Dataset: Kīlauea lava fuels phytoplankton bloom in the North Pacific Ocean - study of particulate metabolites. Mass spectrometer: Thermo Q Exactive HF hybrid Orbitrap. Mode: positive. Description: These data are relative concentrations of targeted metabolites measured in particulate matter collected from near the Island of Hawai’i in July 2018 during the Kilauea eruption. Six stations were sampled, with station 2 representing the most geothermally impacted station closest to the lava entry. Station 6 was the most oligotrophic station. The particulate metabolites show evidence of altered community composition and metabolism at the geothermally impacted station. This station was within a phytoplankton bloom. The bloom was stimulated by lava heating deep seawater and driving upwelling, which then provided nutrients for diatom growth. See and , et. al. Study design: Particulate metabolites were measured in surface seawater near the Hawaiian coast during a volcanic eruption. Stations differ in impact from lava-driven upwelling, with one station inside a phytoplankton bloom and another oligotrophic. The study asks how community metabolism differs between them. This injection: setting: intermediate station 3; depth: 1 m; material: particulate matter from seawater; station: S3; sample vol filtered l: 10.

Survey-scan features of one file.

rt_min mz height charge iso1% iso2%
9.37 141.983 4.2e4 - - -
9.37 102.301 3.9e4 - - -
9.37 101.769 3.9e4 - - -
9.37 226.180 3.8e4 - - -
9.38 156.991 1.6e5 - - -
9.38 222.594 5.1e4 - - -
9.38 102.043 4.8e4 - - -
9.38 315.196 3.9e4 - - -
9.38 288.290 5.0e4 - - -
9.40 243.196 1.2e5 1 18 -
9.40 102.092 7.3e4 - - -
9.43 111.522 4.6e4 - - -
9.43 141.983 3.8e4 - - -
9.43 209.043 2.5e5 - - -
9.44 449.124 5.4e4 - - -
9.45 141.983 3.5e4 - - -
9.45 288.253 1.2e5 1 23 -
9.45 327.008 6.1e4 - - -
9.45 368.035 5.6e4 - - -
9.46 102.301 3.8e4 - - -
9.47 156.991 1.6e5 - - -
9.48 102.041 6.4e4 - - -
9.49 102.027 7.5e4 - - -
9.50 288.290 2.1e5 1 21 -
9.50 244.264 3.7e4 - - -
9.50 95.050 1.5e5 - - -
9.50 156.991 1.5e5 - - -
9.50 102.092 7.1e4 - - -
9.50 321.243 6.0e4 - - -
9.51 188.563 1.8e5 - - -
9.52 239.128 1.5e5 1 13 -
9.52 183.989 6.3e4 - - -
9.54 336.869 3.7e4 - - -
9.54 131.035 4.2e4 - - -
9.55 211.169 3.8e4 - - -
9.56 110.522 7.4e5 - - -
9.57 184.037 8.0e4 - - -
9.57 111.021 4.8e5 - - -
9.57 188.563 1.8e5 - - -
9.57 167.548 7.2e4 - - -
9.57 153.011 5.9e4 - - -
9.57 111.522 4.2e4 - - -
9.58 141.983 4.3e4 - - -
9.59 125.038 1.6e5 - - -
9.59 107.086 4.4e4 - - -
9.60 460.270 4.8e5 1 31 -
9.60 95.050 1.5e5 - - -
9.60 437.194 9.0e4 - - -
9.60 281.139 6.8e4 - - -
9.60 135.081 4.7e4 - - -
9.60 119.086 9.7e4 - - -
9.60 102.042 7.7e4 - - -
9.60 345.227 5.8e4 - - -
9.60 141.984 4.3e4 - - -
9.60 122.557 4.2e4 - - -
9.60 144.994 3.7e4 - - -
9.61 144.968 3.5e4 - - -
9.61 99.014 3.6e4 - - -
9.63 156.991 1.7e5 - - -
9.63 258.279 1.7e5 1 20 -
9.63 251.164 8.6e4 - - -
9.64 288.290 2.9e5 1 16 -
9.65 214.983 3.7e4 - - -
9.67 209.077 7.5e4 - - -
9.67 188.563 1.5e5 - - -
9.67 102.092 7.7e4 - - -
9.67 200.991 4.7e4 - - -
9.68 143.011 2.7e5 - - -
9.68 244.264 3.9e4 - - -
9.68 293.211 1.6e5 1 23 -
9.68 183.989 4.5e4 - - -
9.68 275.164 4.3e4 - - -
9.68 141.983 3.8e4 - - -
9.69 156.991 1.5e5 - - -
9.69 233.190 5.9e4 - - -
9.69 111.021 5.1e5 - - -
9.69 257.154 4.0e4 - - -
9.69 122.557 3.7e4 - - -
9.70 102.042 6.0e4 - - -
9.71 102.092 7.9e4 - - -
9.71 141.983 3.8e4 - - -
9.72 325.201 5.2e4 - - -
9.73 156.991 1.7e5 - - -
9.73 180.022 4.2e4 - - -
9.74 214.253 7.2e4 - - -
9.74 102.026 6.1e4 - - -
9.74 222.592 5.8e4 - - -
9.75 188.563 1.5e5 - - -
9.75 149.060 9.3e4 - - -
9.76 337.105 3.6e4 - - -
9.76 102.092 6.0e4 - - -
9.77 156.991 1.8e5 - - -
9.77 95.050 1.3e5 - - -
9.77 141.983 3.6e4 - - -
9.78 111.023 3.5e4 - - -
9.79 200.991 4.2e4 - - -
9.79 108.058 3.9e4 - - -
9.80 293.211 1.9e5 1 23 -
9.80 188.563 1.6e5 - - -
9.80 99.014 3.6e4 - - -
